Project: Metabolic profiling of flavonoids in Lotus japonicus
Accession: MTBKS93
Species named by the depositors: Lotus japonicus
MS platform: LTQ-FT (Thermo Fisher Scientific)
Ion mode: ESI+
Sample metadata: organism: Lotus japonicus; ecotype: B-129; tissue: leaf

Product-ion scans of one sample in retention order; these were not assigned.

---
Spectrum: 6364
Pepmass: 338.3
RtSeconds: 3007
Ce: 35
x: [295.8,296.9,297.9,303.3,317.5,318.8,320.3,321.3,322.3,328.0]
I: [0.339,1.000,0.363,0.399,0.198,0.265,0.234,0.700,0.178,0.290]

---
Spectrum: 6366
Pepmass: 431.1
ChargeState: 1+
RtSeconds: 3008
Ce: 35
x: [269.1,270.1]
I: [1.000,0.172]

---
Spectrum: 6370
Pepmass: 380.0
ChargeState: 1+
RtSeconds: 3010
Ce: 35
x: [309.9,310.9,311.9,312.9]
I: [0.616,0.477,1.000,0.118]

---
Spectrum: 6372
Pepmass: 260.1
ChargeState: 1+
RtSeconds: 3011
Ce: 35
x: [98.0,99.0,140.2,218.0,219.0,238.1,238.9,239.6,242.1,243.2]
I: [1.000,0.066,0.055,0.055,0.040,0.022,0.029,0.024,0.383,0.046]

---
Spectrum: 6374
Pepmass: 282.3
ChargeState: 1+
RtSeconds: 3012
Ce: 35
x: [133.2,149.3,177.1,240.0,241.9,247.2,248.2,264.5,265.3,266.4]
I: [0.102,0.110,0.147,0.143,0.168,0.987,0.192,0.186,1.000,0.198]

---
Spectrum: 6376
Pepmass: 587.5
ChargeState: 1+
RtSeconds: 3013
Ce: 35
x: [331.2,389.3,529.4,539.7,556.2,557.1,563.6,567.4,568.2,569.4]
I: [0.938,1.000,0.762,0.764,0.672,0.880,0.552,0.610,0.871,0.796]

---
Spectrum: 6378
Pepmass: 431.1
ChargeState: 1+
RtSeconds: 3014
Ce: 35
x: [269.1,270.1]
I: [1.000,0.163]

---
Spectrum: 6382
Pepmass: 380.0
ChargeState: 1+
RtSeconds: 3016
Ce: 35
x: [309.9,311.0,312.0,313.0,338.7]
I: [0.082,0.426,1.000,0.128,0.033]

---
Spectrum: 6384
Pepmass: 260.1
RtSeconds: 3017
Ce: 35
x: [98.0,99.0,140.2,218.2,242.1,243.1]
I: [1.000,0.038,0.026,0.039,0.346,0.062]

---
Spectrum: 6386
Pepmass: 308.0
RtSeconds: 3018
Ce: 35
x: [175.1,177.1,202.0,209.2,244.1,245.1,265.9,266.9,280.0,281.0]
I: [0.112,0.107,0.356,0.118,1.000,0.266,0.644,0.078,0.966,0.105]

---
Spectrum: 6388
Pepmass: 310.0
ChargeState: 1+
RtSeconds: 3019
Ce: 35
x: [177.1,204.0,244.1,245.1,246.0,247.1,267.1,267.9,280.9,282.0]
I: [0.310,0.226,0.343,0.233,0.633,0.167,0.115,0.707,0.176,1.000]

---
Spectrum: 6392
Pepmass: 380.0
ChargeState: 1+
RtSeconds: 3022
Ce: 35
x: [309.9,310.9,311.9,313.0]
I: [0.153,0.495,1.000,0.115]

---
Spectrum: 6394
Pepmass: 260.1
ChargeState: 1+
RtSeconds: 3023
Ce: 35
x: [98.1,99.1,140.1,218.0,242.1,243.1]
I: [1.000,0.084,0.044,0.066,0.487,0.064]

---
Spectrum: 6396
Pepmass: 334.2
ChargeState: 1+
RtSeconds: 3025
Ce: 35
x: [172.1,234.9,261.9,262.9,287.2,292.0,293.0,293.9,317.1,325.8]
I: [0.301,1.000,0.468,0.297,0.958,0.514,0.286,0.362,0.318,0.378]

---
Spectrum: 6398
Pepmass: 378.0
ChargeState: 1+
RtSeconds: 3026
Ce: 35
x: [308.0,309.2,310.0,311.0]
I: [0.040,0.219,1.000,0.139]

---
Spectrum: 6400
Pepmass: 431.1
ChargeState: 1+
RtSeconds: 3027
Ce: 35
x: [269.1,270.1]
I: [1.000,0.152]

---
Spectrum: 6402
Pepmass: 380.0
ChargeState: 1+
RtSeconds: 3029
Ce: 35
x: [310.1,311.0,312.0]
I: [1.000,0.310,0.685]

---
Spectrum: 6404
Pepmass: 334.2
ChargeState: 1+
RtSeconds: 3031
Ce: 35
x: [172.0,235.0,240.3,261.9,262.9,287.1,292.0,293.1,294.1,326.0]
I: [0.303,1.000,0.238,0.366,0.275,0.698,0.410,0.338,0.365,0.269]

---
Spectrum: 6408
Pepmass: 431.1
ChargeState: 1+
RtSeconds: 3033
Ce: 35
x: [269.1,270.1]
I: [1.000,0.166]

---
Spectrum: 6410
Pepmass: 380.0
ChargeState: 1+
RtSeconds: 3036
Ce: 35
x: [310.0,311.0,312.0,313.0]
I: [0.150,0.398,1.000,0.128]

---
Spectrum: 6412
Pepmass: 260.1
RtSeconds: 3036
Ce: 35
x: [98.1,99.0,140.1,217.9,219.1,242.1,243.2]
I: [1.000,0.065,0.046,0.128,0.024,0.515,0.090]

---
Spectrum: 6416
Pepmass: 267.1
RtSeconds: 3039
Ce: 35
x: [136.1,194.9,202.0,225.9,234.8,237.1,238.0,240.0,249.0,254.2]
I: [0.035,1.000,0.030,0.035,0.033,0.035,0.048,0.037,0.060,0.067]

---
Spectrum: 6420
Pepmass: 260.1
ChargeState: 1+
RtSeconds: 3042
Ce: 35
x: [98.0,99.0,140.2,217.9,242.1,243.1]
I: [1.000,0.061,0.043,0.149,0.529,0.062]

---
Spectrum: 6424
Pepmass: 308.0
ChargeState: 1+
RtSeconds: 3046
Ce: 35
x: [175.0,177.1,202.0,208.0,209.1,244.1,245.1,266.0,280.0,281.0]
I: [0.112,0.217,0.356,0.093,0.105,0.870,0.292,0.723,1.000,0.111]

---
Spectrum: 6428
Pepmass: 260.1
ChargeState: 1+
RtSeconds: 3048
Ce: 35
x: [98.0,99.1,140.1,218.0,242.1,243.1]
I: [1.000,0.063,0.035,0.161,0.474,0.056]

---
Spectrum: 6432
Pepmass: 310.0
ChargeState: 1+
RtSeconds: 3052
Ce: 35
x: [177.1,202.0,204.0,244.0,245.1,246.0,247.0,267.9,281.0,282.0]
I: [0.185,0.135,0.237,0.327,0.223,0.618,0.177,0.665,0.147,1.000]

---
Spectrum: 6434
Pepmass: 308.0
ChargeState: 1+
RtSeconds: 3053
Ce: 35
x: [175.0,177.2,202.0,208.1,209.1,244.1,245.1,265.9,280.0,281.1]
I: [0.099,0.117,0.358,0.069,0.103,0.937,0.224,0.632,1.000,0.106]

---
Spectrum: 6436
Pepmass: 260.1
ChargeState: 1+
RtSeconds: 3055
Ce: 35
x: [98.0,99.1,140.1,218.0,242.1,243.3]
I: [1.000,0.078,0.045,0.119,0.603,0.074]

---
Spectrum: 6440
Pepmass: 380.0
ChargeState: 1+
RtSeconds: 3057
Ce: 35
x: [310.0,310.9,311.9,313.0]
I: [0.152,0.451,1.000,0.130]

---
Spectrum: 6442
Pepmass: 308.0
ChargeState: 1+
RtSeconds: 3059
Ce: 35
x: [174.9,201.9,208.2,209.1,244.0,245.0,265.9,267.0,280.0,281.1]
I: [0.081,0.299,0.076,0.128,0.866,0.290,0.678,0.076,1.000,0.149]

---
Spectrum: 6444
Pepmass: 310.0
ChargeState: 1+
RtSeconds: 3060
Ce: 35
x: [177.1,204.0,244.1,245.1,246.1,247.1,267.9,281.0,282.0,283.0]
I: [0.140,0.267,0.365,0.218,0.616,0.172,0.671,0.129,1.000,0.136]

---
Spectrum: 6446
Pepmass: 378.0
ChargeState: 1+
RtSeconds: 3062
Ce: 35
x: [308.0,309.1,309.9,310.9]
I: [0.107,0.212,1.000,0.119]

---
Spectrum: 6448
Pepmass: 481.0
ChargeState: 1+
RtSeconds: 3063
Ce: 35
x: [438.0,439.0,440.0,441.0,455.6,457.5]
I: [0.189,0.120,1.000,0.173,0.020,0.109]

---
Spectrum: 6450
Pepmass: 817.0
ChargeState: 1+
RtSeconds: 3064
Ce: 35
x: [242.1,344.0,346.0,438.0,439.1,439.9,440.9,441.9,534.0,619.0]
I: [0.064,0.104,0.157,0.488,0.139,1.000,0.166,0.312,0.143,0.070]

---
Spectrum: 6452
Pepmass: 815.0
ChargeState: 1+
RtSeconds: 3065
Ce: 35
x: [242.2,344.0,346.1,438.0,438.9,439.9,441.0,442.0,531.9,534.0]
I: [0.070,0.171,0.114,1.000,0.173,0.959,0.111,0.119,0.150,0.142]

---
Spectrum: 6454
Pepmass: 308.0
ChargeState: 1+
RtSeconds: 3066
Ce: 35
x: [175.1,202.0,208.0,209.1,244.1,245.1,265.9,266.9,280.0,280.9]
I: [0.100,0.395,0.071,0.139,0.970,0.263,0.729,0.080,1.000,0.127]

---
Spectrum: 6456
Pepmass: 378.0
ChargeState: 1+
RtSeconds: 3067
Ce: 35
x: [308.0,309.1,309.9,310.9]
I: [0.110,0.212,1.000,0.129]

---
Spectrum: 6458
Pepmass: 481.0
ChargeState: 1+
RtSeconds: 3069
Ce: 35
x: [437.9,439.0,440.0,441.0,456.6,457.5]
I: [0.083,0.123,1.000,0.154,0.021,0.096]

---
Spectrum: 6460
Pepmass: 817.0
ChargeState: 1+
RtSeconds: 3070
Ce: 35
x: [242.2,344.0,346.0,438.0,439.2,440.0,441.0,442.0,531.9,534.0]
I: [0.068,0.117,0.159,0.420,0.127,1.000,0.167,0.344,0.059,0.134]

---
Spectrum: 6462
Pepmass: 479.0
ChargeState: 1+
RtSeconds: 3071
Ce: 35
x: [438.0,439.1,455.5,456.6]
I: [1.000,0.154,0.098,0.020]

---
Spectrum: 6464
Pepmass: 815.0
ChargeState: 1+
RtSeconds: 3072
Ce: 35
x: [242.1,344.0,346.0,437.9,439.0,440.0,441.0,455.5,531.9,533.9]
I: [0.082,0.175,0.115,1.000,0.170,0.745,0.095,0.064,0.136,0.108]

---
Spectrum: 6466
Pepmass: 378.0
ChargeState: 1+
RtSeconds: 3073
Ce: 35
x: [308.1,309.2,310.0,310.9]
I: [0.038,0.229,1.000,0.110]

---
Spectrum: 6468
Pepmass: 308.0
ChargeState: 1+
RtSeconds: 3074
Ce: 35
x: [175.1,201.9,208.1,209.1,244.1,245.1,265.9,266.9,280.0,281.0]
I: [0.092,0.304,0.067,0.127,1.000,0.250,0.740,0.094,0.974,0.129]

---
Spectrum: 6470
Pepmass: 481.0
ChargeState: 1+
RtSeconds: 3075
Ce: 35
x: [438.0,439.0,439.9,440.9,456.5,457.5]
I: [0.092,0.129,1.000,0.176,0.021,0.108]

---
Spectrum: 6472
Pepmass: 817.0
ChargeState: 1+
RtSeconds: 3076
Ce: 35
x: [344.0,346.0,437.9,439.9,441.0,442.1,443.1,457.3,533.9,536.0]
I: [0.086,0.168,0.437,1.000,0.165,0.490,0.077,0.063,0.172,0.126]

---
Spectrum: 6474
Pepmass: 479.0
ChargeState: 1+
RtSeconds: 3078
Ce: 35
x: [438.0,438.9,455.4]
I: [1.000,0.168,0.106]

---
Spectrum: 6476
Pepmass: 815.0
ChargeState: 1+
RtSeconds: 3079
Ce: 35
x: [242.1,344.0,346.1,438.0,439.0,440.0,441.0,455.6,532.0,534.0]
I: [0.077,0.156,0.099,1.000,0.157,0.696,0.097,0.061,0.140,0.098]

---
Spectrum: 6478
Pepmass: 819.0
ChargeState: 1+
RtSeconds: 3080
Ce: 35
x: [346.2,348.1,438.1,440.1,441.3,442.0,443.0,444.0,534.0,536.0]
I: [0.166,0.100,0.178,1.000,0.251,0.697,0.118,0.087,0.118,0.095]

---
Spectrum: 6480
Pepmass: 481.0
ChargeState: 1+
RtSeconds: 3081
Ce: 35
x: [438.0,439.0,439.9,441.0,456.6,457.6]
I: [0.074,0.158,1.000,0.193,0.040,0.111]

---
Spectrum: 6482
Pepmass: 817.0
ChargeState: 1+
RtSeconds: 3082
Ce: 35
x: [242.2,344.0,346.0,438.0,439.2,440.0,440.9,441.9,457.4,534.0]
I: [0.076,0.114,0.140,0.484,0.133,1.000,0.167,0.330,0.073,0.133]

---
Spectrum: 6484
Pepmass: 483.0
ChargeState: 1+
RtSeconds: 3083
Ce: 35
x: [440.1,441.1,442.0,443.1,457.5,458.9,459.7]
I: [1.000,0.179,0.642,0.095,0.096,0.032,0.043]

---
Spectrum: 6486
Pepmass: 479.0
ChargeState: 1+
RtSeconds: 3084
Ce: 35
x: [438.0,439.0,455.5]
I: [1.000,0.157,0.117]

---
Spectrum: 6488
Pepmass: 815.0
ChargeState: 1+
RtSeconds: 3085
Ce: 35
x: [242.0,344.0,346.1,438.0,438.9,440.0,441.0,442.0,532.1,533.9]
I: [0.096,0.178,0.133,0.875,0.163,1.000,0.078,0.158,0.123,0.180]

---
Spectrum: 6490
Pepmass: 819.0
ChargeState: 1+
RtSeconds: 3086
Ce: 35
x: [346.0,348.0,438.0,440.0,441.1,442.0,443.0,444.0,534.0,536.0]
I: [0.176,0.130,0.216,1.000,0.245,0.763,0.127,0.118,0.139,0.127]

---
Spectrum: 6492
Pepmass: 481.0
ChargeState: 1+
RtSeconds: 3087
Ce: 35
x: [438.0,439.3,440.0,441.1,455.4,456.8,457.5]
I: [0.243,0.217,1.000,0.185,0.023,0.031,0.091]

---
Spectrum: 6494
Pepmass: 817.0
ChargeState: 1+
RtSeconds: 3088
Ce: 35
x: [242.1,343.9,345.9,348.1,437.9,439.1,440.0,441.1,442.0,533.9]
I: [0.071,0.075,0.156,0.072,0.429,0.177,1.000,0.249,0.412,0.110]

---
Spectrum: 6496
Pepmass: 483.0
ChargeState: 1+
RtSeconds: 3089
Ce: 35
x: [440.0,440.9,442.0,443.0,458.8,459.5]
I: [0.249,0.302,1.000,0.142,0.029,0.090]

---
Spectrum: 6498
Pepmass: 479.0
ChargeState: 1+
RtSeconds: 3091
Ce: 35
x: [437.9,439.0,454.9,455.6]
I: [1.000,0.163,0.021,0.084]

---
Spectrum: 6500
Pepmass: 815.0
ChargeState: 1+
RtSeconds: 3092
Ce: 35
x: [242.2,344.0,346.1,437.9,439.1,440.0,441.0,442.0,532.0,533.9]
I: [0.089,0.175,0.143,0.823,0.257,1.000,0.135,0.273,0.122,0.156]

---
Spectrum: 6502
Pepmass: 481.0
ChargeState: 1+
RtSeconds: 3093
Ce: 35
x: [438.0,439.0,440.0,441.0,456.5,457.5,458.7]
I: [0.123,0.126,1.000,0.161,0.021,0.110,0.021]

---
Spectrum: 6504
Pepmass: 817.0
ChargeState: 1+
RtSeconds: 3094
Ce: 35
x: [344.0,346.0,438.0,439.2,440.0,441.0,441.9,531.9,534.0,619.1]
I: [0.102,0.160,0.472,0.148,1.000,0.147,0.268,0.074,0.137,0.065]

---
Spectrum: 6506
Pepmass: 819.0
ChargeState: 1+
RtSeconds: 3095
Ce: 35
x: [346.1,348.1,438.1,440.1,441.3,442.0,443.0,444.0,534.0,536.0]
I: [0.157,0.123,0.179,1.000,0.325,0.699,0.119,0.096,0.128,0.115]

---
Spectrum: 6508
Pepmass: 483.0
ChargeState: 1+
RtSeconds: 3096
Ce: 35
x: [440.0,441.1,442.0,443.0,457.5,458.7,459.6]
I: [1.000,0.271,0.653,0.091,0.085,0.034,0.055]

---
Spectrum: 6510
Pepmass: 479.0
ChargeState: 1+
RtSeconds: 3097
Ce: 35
x: [438.0,439.0,455.5]
I: [1.000,0.157,0.087]

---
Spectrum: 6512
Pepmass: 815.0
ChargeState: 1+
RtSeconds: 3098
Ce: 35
x: [242.1,344.0,346.0,438.0,439.1,440.0,441.0,442.0,532.0,534.0]
I: [0.081,0.204,0.125,1.000,0.207,0.846,0.087,0.131,0.119,0.120]

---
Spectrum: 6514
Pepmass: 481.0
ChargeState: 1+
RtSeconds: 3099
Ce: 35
x: [437.9,439.2,440.0,441.0,457.4]
I: [0.129,0.191,1.000,0.184,0.109]

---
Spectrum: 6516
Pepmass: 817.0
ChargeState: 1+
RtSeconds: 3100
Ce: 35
x: [242.2,346.0,438.0,438.9,440.0,441.2,442.0,532.0,534.0,536.1]
I: [0.057,0.114,0.264,0.097,1.000,0.198,0.413,0.066,0.126,0.093]

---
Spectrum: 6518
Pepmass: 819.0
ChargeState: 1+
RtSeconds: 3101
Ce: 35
x: [346.0,348.0,438.0,440.0,441.0,442.0,443.0,444.0,533.9,535.9]
I: [0.175,0.108,0.186,1.000,0.190,0.884,0.135,0.130,0.150,0.113]

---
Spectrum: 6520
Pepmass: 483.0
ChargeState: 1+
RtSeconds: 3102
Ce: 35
x: [440.0,441.0,442.0,443.0,457.5,458.4,459.5]
I: [0.745,0.343,1.000,0.180,0.062,0.031,0.104]

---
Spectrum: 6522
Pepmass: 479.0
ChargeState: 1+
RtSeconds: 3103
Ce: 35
x: [437.9,438.9,455.5]
I: [1.000,0.175,0.112]

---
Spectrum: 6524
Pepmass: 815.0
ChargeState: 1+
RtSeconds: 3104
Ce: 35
x: [242.1,343.9,346.0,438.0,439.1,440.0,441.1,442.0,532.0,534.0]
I: [0.085,0.156,0.177,0.822,0.115,1.000,0.082,0.197,0.137,0.140]

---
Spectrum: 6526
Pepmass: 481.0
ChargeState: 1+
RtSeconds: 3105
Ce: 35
x: [438.0,439.0,440.0,441.0,455.5,456.7,457.6]
I: [0.214,0.135,1.000,0.156,0.022,0.028,0.093]

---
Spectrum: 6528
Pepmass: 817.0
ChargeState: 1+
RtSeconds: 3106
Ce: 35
x: [242.1,344.0,346.1,348.1,438.0,439.0,440.0,441.1,442.0,534.0]
I: [0.070,0.097,0.147,0.064,0.396,0.069,1.000,0.184,0.317,0.151]

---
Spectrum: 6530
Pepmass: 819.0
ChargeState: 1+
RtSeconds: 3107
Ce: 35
x: [346.0,347.9,350.2,438.0,440.0,441.8,442.8,443.9,533.9,536.0]
I: [0.095,0.190,0.109,0.203,0.853,1.000,0.129,0.181,0.128,0.132]

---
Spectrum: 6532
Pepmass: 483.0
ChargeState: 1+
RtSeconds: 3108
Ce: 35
x: [440.0,441.0,442.0,443.0,456.9,457.6,458.6,459.5]
I: [1.000,0.292,0.896,0.128,0.024,0.092,0.032,0.095]

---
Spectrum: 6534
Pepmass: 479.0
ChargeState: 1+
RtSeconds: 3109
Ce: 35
x: [438.0,439.0,454.9,455.6]
I: [1.000,0.159,0.025,0.078]

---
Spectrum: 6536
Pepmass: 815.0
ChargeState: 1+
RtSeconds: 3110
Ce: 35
x: [242.2,344.0,346.0,438.0,439.1,440.0,441.1,442.0,531.9,534.0]
I: [0.097,0.180,0.134,0.962,0.205,1.000,0.102,0.225,0.129,0.173]

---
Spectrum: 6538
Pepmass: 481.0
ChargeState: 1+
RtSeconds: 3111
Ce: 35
x: [438.0,439.2,440.0,441.1,456.6,457.5]
I: [0.110,0.168,1.000,0.152,0.030,0.088]

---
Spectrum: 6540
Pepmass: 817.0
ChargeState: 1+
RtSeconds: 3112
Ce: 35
x: [242.1,344.0,346.1,437.9,438.9,440.0,441.1,442.0,533.9,619.0]
I: [0.058,0.111,0.148,0.393,0.076,1.000,0.182,0.344,0.139,0.059]

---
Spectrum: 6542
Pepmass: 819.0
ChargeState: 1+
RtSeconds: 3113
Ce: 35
x: [346.0,348.0,438.0,440.0,441.0,442.0,443.0,444.0,533.9,536.0]
I: [0.181,0.123,0.190,1.000,0.217,0.849,0.151,0.104,0.153,0.124]

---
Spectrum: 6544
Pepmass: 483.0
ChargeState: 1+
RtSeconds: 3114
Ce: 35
x: [440.0,441.2,442.0,442.9,457.1,457.7,458.6,459.5]
I: [0.987,0.495,1.000,0.186,0.030,0.080,0.040,0.109]

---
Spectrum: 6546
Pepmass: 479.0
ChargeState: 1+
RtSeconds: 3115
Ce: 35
x: [438.0,439.0,455.5]
I: [1.000,0.170,0.086]

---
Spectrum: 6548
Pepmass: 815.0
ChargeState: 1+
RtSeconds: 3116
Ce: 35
x: [242.1,344.0,345.9,438.0,439.0,440.0,440.9,442.0,531.9,533.9]
I: [0.137,0.141,0.143,0.732,0.119,1.000,0.083,0.222,0.166,0.111]

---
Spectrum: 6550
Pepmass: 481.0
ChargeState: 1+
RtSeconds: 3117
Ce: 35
x: [438.1,439.2,439.9,440.9,456.9,457.6]
I: [0.049,0.182,1.000,0.173,0.032,0.068]

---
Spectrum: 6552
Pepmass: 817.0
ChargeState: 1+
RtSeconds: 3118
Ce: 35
x: [242.1,344.0,346.0,437.9,439.9,441.0,442.0,532.0,534.0,619.1]
I: [0.063,0.105,0.109,0.376,1.000,0.131,0.343,0.083,0.129,0.066]

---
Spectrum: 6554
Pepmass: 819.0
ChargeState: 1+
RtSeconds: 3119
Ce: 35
x: [346.0,348.1,437.9,440.0,441.0,442.0,443.0,444.0,533.9,535.9]
I: [0.167,0.115,0.187,1.000,0.182,0.773,0.122,0.131,0.143,0.117]

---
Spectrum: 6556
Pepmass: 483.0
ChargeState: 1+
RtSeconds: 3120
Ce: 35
x: [440.0,441.0,441.9,442.9,457.6,458.8,459.6]
I: [0.681,0.318,1.000,0.155,0.066,0.044,0.086]

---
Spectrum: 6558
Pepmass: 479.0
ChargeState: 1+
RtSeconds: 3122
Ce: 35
x: [438.0,439.0,455.0,455.7]
I: [1.000,0.167,0.022,0.075]

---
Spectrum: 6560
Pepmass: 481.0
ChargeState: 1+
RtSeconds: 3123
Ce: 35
x: [438.0,439.0,440.0,441.0,456.4,457.5]
I: [0.101,0.134,1.000,0.163,0.030,0.110]

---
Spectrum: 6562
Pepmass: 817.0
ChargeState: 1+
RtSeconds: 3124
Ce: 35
x: [242.1,344.0,346.1,437.9,439.2,440.0,441.0,441.9,531.9,533.9]
I: [0.069,0.099,0.139,0.420,0.134,1.000,0.160,0.363,0.061,0.153]

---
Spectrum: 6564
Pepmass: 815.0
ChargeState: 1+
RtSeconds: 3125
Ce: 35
x: [242.2,343.8,345.9,437.9,439.0,440.0,441.0,441.9,532.0,534.0]
I: [0.083,0.140,0.129,0.823,0.125,1.000,0.108,0.165,0.130,0.132]

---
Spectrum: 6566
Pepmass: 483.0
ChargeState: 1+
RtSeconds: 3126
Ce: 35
x: [440.0,441.0,441.9,442.9,457.6,458.6,459.6]
I: [1.000,0.254,0.778,0.129,0.077,0.028,0.077]

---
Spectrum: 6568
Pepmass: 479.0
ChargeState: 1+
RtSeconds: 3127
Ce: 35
x: [437.9,439.0,455.5]
I: [1.000,0.168,0.090]

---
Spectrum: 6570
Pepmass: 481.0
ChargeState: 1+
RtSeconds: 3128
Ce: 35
x: [438.0,439.3,440.0,441.0,455.5,456.7,457.5]
I: [0.520,0.205,1.000,0.175,0.056,0.023,0.094]

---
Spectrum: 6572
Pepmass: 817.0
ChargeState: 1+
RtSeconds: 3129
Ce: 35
x: [242.2,343.9,346.0,348.0,438.1,439.0,440.0,440.9,441.9,534.0]
I: [0.078,0.087,0.186,0.076,0.382,0.117,1.000,0.171,0.484,0.178]

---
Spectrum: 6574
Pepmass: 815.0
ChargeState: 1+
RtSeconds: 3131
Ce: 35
x: [344.0,346.0,438.0,439.0,440.0,441.0,442.0,457.5,531.9,534.0]
I: [0.180,0.115,1.000,0.163,0.936,0.094,0.137,0.091,0.124,0.124]

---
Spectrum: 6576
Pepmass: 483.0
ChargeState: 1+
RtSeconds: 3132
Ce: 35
x: [440.2,441.3,442.1,457.6,459.5]
I: [1.000,0.318,0.675,0.121,0.057]

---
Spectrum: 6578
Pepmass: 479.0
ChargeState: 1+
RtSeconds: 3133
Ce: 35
x: [437.9,438.9,455.6]
I: [1.000,0.156,0.075]

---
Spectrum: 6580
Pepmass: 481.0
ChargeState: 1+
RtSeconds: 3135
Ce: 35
x: [438.0,439.0,440.0,441.0,457.5]
I: [0.054,0.117,1.000,0.168,0.086]

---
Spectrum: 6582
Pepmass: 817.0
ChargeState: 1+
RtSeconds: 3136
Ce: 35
x: [344.0,346.1,348.0,437.9,439.3,440.0,440.9,442.0,531.9,533.9]
I: [0.124,0.142,0.081,0.443,0.165,1.000,0.162,0.468,0.082,0.136]
